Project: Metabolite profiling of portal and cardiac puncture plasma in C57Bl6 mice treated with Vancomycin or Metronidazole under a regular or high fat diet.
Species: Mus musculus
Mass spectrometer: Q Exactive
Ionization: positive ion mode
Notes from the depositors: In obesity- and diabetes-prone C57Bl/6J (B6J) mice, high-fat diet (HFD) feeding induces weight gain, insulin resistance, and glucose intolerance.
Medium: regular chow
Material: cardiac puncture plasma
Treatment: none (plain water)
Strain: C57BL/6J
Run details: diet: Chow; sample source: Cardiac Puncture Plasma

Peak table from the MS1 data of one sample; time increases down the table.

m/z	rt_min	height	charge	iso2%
144.981	6.84	1.1e6	1	62
167.083	6.84	2.6e5	-	-
352.068	6.84	2.0e5	-	-
210.049	6.85	1.7e6	1	-
127.124	6.85	9.5e5	-	-
149.059	6.85	5.3e5	1	-
131.048	6.85	3.6e5	1	-
221.091	6.85	3.1e5	-	-
118.064	6.85	2.7e5	1	11
190.085	6.85	1.9e5	-	-
776.571	6.85	3.4e5	1	14
151.096	6.85	3.3e5	-	-
188.067	6.85	1.7e5	-	-
172.123	6.85	1.7e5	-	-
175.133	6.85	2.2e5	-	-
130.049	6.85	1.7e5	-	-
218.099	6.86	9.5e5	1	-
157.109	6.86	2.0e5	-	-
75.099	6.86	5.5e5	-	-
370.292	6.87	7.8e5	1	-
140.999	6.87	2.8e5	-	-
382.292	6.87	2.3e5	1	-
372.308	6.87	1.1e6	1	4
130.158	6.88	4.1e5	1	-
130.097	6.88	3.9e5	-	-
347.147	6.89	6.4e5	1	-
88.112	6.89	3.4e5	-	-
239.147	6.89	2.2e5	-	-
369.129	6.89	2.1e5	1	-
240.179	6.89	1.7e5	-	-
130.097	6.89	6.3e5	-	-
87.055	6.90	1.9e5	-	-
130.085	6.90	1.6e5	-	-
83.060	6.91	3.2e5	1	-
139.122	6.91	2.4e5	1	-
72.080	6.91	1.8e5	-	-
101.070	6.92	9.6e5	1	-
173.077	6.92	4.1e5	1	-
146.164	6.92	2.5e5	-	-
128.081	6.92	7.6e5	1	-
158.153	6.92	6.1e5	-	-
195.122	6.92	5.5e5	-	-
286.221	6.92	3.7e5	1	-
124.086	6.92	3.5e5	1	-
368.276	6.93	2.5e5	1	-
72.080	6.93	7.1e5	1	-
155.010	6.93	2.0e5	-	-
206.091	6.93	1.7e5	-	-
347.296	6.94	6.1e5	1	-
229.201	6.94	2.2e5	-	-
750.592	6.95	1.6e5	1	-
72.080	6.95	2.4e6	-	-
130.108	6.95	2.7e5	-	-
362.017	6.96	2.0e5	-	-
100.075	6.96	2.0e5	-	-
194.127	6.96	6.0e5	-	-
74.060	6.96	2.9e5	-	-
136.075	6.97	9.8e5	-	-
154.122	6.97	4.7e5	-	-
165.054	6.97	1.4e6	1	-
226.043	6.97	8.7e5	-	-
613.335	6.97	3.1e5	-	-
123.043	6.97	1.9e5	-	-
221.091	6.97	1.8e5	-	-
150.127	6.97	2.2e6	1	-
608.381	6.97	5.6e5	1	-
234.156	6.98	1.3e6	1	-
123.091	6.98	3.0e5	-	-
391.281	6.98	2.7e5	-	-
697.355	6.98	6.1e5	1	-
126.054	6.98	2.6e5	-	-
346.704	6.98	2.1e5	-	-
261.129	6.98	2.1e5	-	-
205.109	6.98	1.9e5	-	-
160.139	6.98	1.9e5	-	-
261.116	6.98	1.7e5	-	-
355.217	6.99	4.7e5	-	-
209.104	6.99	3.8e5	-	-
102.127	6.99	2.6e6	-	-
80.024	6.99	2.0e5	-	-
118.064	7.00	1.9e5	-	-
274.095	7.00	3.4e5	-	-
167.153	7.00	3.0e5	-	-
195.137	7.00	2.8e5	-	-
135.101	7.00	2.6e5	-	-
100.111	7.00	2.0e5	-	-
276.094	7.00	2.0e5	-	-
692.400	7.01	9.9e5	1	9
145.169	7.01	2.5e5	-	-
187.125	7.01	1.6e5	-	-
226.950	7.01	7.0e5	-	-
185.164	7.01	6.9e5	1	-
90.976	7.01	5.4e5	-	-
193.123	7.01	3.6e5	-	-
109.075	7.01	1.8e5	-	-
198.184	7.01	4.3e5	-	-
217.103	7.01	3.8e5	-	-
344.277	7.01	3.1e5	1	-
130.086	7.02	5.9e5	-	-
171.184	7.02	4.5e5	-	-
